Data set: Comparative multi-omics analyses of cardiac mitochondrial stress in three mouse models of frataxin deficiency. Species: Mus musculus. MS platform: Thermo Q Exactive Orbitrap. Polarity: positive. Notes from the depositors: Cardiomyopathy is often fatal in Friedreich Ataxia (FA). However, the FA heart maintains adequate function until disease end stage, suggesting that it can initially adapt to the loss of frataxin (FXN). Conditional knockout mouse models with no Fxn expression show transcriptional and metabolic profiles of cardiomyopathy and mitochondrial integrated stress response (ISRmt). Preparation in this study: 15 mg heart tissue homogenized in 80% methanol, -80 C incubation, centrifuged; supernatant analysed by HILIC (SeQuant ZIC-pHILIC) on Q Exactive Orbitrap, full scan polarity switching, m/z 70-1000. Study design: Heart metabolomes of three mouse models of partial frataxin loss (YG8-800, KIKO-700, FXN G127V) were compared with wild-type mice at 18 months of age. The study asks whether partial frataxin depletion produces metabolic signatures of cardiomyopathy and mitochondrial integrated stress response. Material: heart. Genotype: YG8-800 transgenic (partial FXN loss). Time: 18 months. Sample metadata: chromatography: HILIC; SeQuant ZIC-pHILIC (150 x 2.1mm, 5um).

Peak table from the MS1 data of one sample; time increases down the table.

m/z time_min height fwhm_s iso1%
263.049 11.31 1.4e5 13 -
364.064 11.31 1.1e5 28 -
156.042 11.31 1.1e5 11 -
363.080 11.31 1.1e5 25 -
184.047 11.31 7.9e4 12 -
195.122 11.31 7.8e4 18 -
191.164 11.31 4.3e4 23 -
144.102 11.31 3.9e4 12 -
160.097 11.31 3.7e4 14 -
425.044 11.33 4.5e5 25 -
491.156 11.33 4.2e5 10 17
287.036 11.33 1.8e5 10 -
456.200 11.33 1.5e5 8 -
291.064 11.33 1.0e5 14 -
553.118 11.33 9.0e4 8 -
357.122 11.33 8.9e4 11 -
844.119 11.33 7.5e4 14 -
164.143 11.33 5.7e4 11 -
684.201 11.33 5.1e4 11 -
145.097 11.33 5.0e4 12 -
435.160 11.33 4.9e4 5 -
291.118 11.33 3.5e4 7 -
270.100 11.35 4.8e5 10 -
127.086 11.35 8.3e4 23 -
513.139 11.35 7.7e4 12 -
270.148 11.35 6.7e4 13 -
274.212 11.35 5.8e4 8 -
340.027 11.35 5.4e4 13 -
238.092 11.35 4.7e4 13 -
70.065 11.35 3.3e4 6 -
84.044 11.37 4.7e5 5 -
133.074 11.37 4.4e5 6 -
167.048 11.37 2.4e5 6 -
137.059 11.37 2.3e5 16 -
128.018 11.37 1.7e5 6 -
291.702 11.37 1.6e5 14 -
458.181 11.37 8.4e4 13 -
219.108 11.37 7.9e4 8 -
181.028 11.37 5.4e4 13 -
227.102 11.37 4.6e4 10 -
